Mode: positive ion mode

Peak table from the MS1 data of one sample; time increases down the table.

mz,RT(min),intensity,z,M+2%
79.018,1.98,5.0e3,-,-
368.977,1.98,5.0e3,-,-
487.239,1.98,4.8e3,2,-
137.046,1.98,3.7e3,-,-
265.080,1.99,9.0e3,-,-
509.219,1.99,6.5e3,2,-
387.224,1.99,4.4e3,1,-
370.204,1.99,6.9e3,3,-
546.804,2.01,1.6e4,2,-
600.345,2.01,9.1e3,1,-
377.523,2.01,8.9e3,3,-
529.310,2.01,6.0e3,1,-
403.888,2.01,4.5e3,-,-
303.164,2.01,4.4e3,-,-
357.214,2.01,4.2e3,-,-
382.202,2.01,1.2e4,2,-
400.672,2.01,5.4e3,-,-
371.234,2.01,5.0e3,-,-
254.804,2.01,3.8e3,-,-
88.952,2.02,2.5e4,-,-
198.940,2.02,1.7e4,-,-
188.921,2.02,1.6e4,-,-
318.878,2.02,1.3e4,-,-
88.022,2.02,1.3e4,-,-
100.112,2.02,1.1e4,-,-
273.954,2.02,1.0e4,-,-
231.908,2.02,9.9e3,-,-
299.046,2.02,9.7e3,-,-
77.038,2.02,9.6e3,-,-
255.942,2.02,1.0e4,-,-
290.945,2.02,6.8e3,-,-
374.878,2.02,6.7e3,-,-
298.041,2.02,6.5e3,-,-
239.966,2.02,5.1e3,-,-
202.013,2.02,4.4e3,-,-
315.678,2.03,8.8e3,-,-
370.729,2.03,6.1e3,-,-
186.117,2.03,6.1e3,-,-
329.672,2.03,5.6e3,-,-
314.138,2.03,4.3e3,-,-
426.570,2.03,4.3e3,3,-
427.225,2.04,2.3e4,2,-
389.239,2.04,6.3e3,-,-
160.986,2.04,1.3e4,-,-
203.034,2.04,4.5e3,-,-
324.677,2.05,5.9e3,-,-
375.243,2.05,5.1e3,2,-
337.196,2.05,3.8e3,2,-
247.128,2.05,2.5e4,-,-
187.099,2.05,1.5e4,-,-
472.240,2.05,1.5e4,1,-
372.688,2.05,1.1e4,2,-
201.123,2.05,9.7e3,-,-
170.060,2.05,3.8e3,-,-
273.058,2.06,8.7e3,-,-
496.579,2.06,8.5e3,3,-
372.940,2.06,8.5e3,-,-
137.046,2.06,6.0e3,-,-
376.172,2.06,5.1e3,-,-
229.118,2.06,4.2e3,-,-
408.142,2.06,4.1e3,-,-
311.124,2.06,1.4e4,1,-
154.990,2.06,6.1e3,-,-
335.432,2.06,4.0e3,-,-
446.906,2.07,7.1e3,3,-
358.696,2.07,5.7e3,-,-
360.201,2.08,2.2e4,3,-
395.908,2.08,6.0e3,3,-
257.975,2.08,5.5e3,-,-
539.793,2.08,4.7e3,-,-
395.903,2.08,5.3e3,3,-
469.726,2.08,4.8e3,-,-
331.183,2.08,4.2e3,-,-
417.245,2.09,5.9e3,1,-
200.120,2.09,5.3e3,2,-
272.933,2.09,5.6e3,-,-
409.209,2.10,5.2e3,-,-
258.064,2.11,1.9e4,-,-
242.100,2.11,1.9e4,-,-
138.543,2.11,6.3e3,-,-
150.051,2.11,6.2e3,-,-
239.085,2.11,5.5e3,-,-
167.549,2.11,3.9e3,-,-
236.070,2.11,6.9e3,-,-
129.537,2.11,5.3e3,-,-
299.092,2.11,4.6e3,-,-
236.073,2.12,6.5e3,-,-
366.699,2.12,5.8e3,1,-
291.507,2.12,4.0e3,-,-
449.206,2.12,4.8e3,-,-
362.192,2.13,4.2e3,-,-
334.112,2.13,2.2e4,1,-
180.087,2.13,1.1e4,-,-
70.013,2.13,5.0e3,-,-
312.129,2.13,5.0e3,-,-
176.555,2.13,4.3e3,-,-
300.689,2.14,4.8e3,2,-
485.284,2.14,4.5e3,2,-
406.201,2.15,7.9e3,-,-
132.102,2.15,4.8e3,-,-
464.571,2.15,4.1e3,3,-
450.261,2.15,2.0e4,2,-
201.123,2.15,1.9e4,-,-
229.118,2.15,1.3e4,-,-
461.251,2.15,1.3e4,-,-
456.243,2.15,7.5e3,-,-
347.849,2.15,7.1e3,3,-
495.059,2.15,6.0e3,-,-
494.858,2.15,5.1e3,-,-
212.091,2.15,5.1e3,-,-
495.258,2.15,4.6e3,-,-
521.269,2.15,4.1e3,-,-
344.685,2.15,4.0e3,-,-
185.023,2.16,7.1e3,-,-
223.109,2.16,1.3e4,-,-
203.111,2.16,7.7e3,2,-
472.245,2.16,7.0e3,-,-
263.154,2.16,6.2e3,-,-
416.289,2.16,5.1e3,-,-
406.659,2.16,4.9e3,-,-
376.834,2.16,4.7e3,3,-
423.223,2.16,4.1e3,-,-
169.045,2.16,3.7e3,-,-
267.166,2.17,8.1e3,2,-
330.165,2.17,7.2e3,-,-
635.801,2.17,5.5e3,2,-
260.195,2.17,5.1e3,-,-
472.448,2.17,4.3e3,-,-
232.154,2.17,2.7e4,-,-
333.214,2.17,6.3e3,-,-
431.529,2.17,5.2e3,3,-
472.048,2.17,3.8e3,-,-
453.883,2.18,9.8e3,3,-
406.234,2.18,7.6e3,-,-
243.133,2.18,6.5e3,-,-
128.019,2.18,1.4e4,-,-
272.933,2.18,6.4e3,-,-
118.122,2.18,5.6e3,-,-
390.542,2.18,3.8e3,-,-
500.751,2.18,3.8e3,2,-
408.885,2.19,1.7e4,3,-
139.018,2.19,9.0e3,-,-
257.975,2.19,6.2e3,-,-
612.819,2.19,4.0e3,-,-
302.411,2.19,3.9e3,-,-
129.979,2.19,3.9e3,-,-
203.034,2.19,3.8e3,-,-
167.013,2.19,1.5e4,-,-
312.190,2.19,9.2e3,1,-
345.200,2.19,5.3e3,1,-
410.725,2.19,4.4e3,-,-
207.110,2.20,1.1e4,-,-
279.092,2.20,6.9e3,-,-
389.239,2.20,6.0e3,-,-
543.621,2.20,5.4e3,3,-
332.526,2.20,9.9e3,3,-
202.014,2.20,5.0e3,-,-
361.171,2.21,7.0e3,-,-
200.603,2.21,4.7e3,-,-
543.278,2.21,3.9e3,-,-
593.327,2.22,1.3e4,1,-
316.146,2.22,1.2e4,-,-
482.758,2.22,1.0e4,1,-
203.065,2.22,9.9e3,-,-
403.560,2.22,9.9e3,3,-
173.081,2.22,7.7e3,-,-
195.063,2.22,7.6e3,-,-
132.101,2.22,7.4e3,-,-
186.558,2.22,5.1e3,-,-
195.563,2.22,4.7e3,-,-
433.569,2.22,4.3e3,-,-
446.259,2.22,1.4e4,1,-
372.707,2.22,1.3e4,2,-
254.135,2.22,1.1e4,-,-
228.100,2.22,7.2e3,-,-
729.412,2.23,2.4e4,1,8
256.459,2.23,1.5e4,-,-
356.205,2.23,1.1e4,2,-
472.758,2.23,7.8e3,2,-
213.161,2.23,7.6e3,-,-
376.196,2.23,4.6e3,2,-
344.180,2.23,4.1e3,-,-
334.654,2.23,3.9e3,-,-
630.345,2.23,1.6e4,1,-
302.687,2.23,7.2e3,-,-
430.228,2.23,5.4e3,-,-
554.301,2.23,4.8e3,-,-
409.969,2.23,4.3e3,-,-
167.553,2.23,3.8e3,-,-
302.195,2.24,1.8e4,-,-
409.723,2.24,5.8e3,-,-
585.288,2.24,4.2e3,-,-
374.552,2.24,4.2e3,3,-
606.309,2.24,4.8e3,-,-
218.974,2.24,4.3e3,-,-
126.990,2.25,4.4e3,-,-
266.648,2.26,1.3e4,-,-
303.162,2.26,6.7e3,2,-
236.073,2.26,5.4e3,-,-
605.313,2.26,4.5e3,2,-
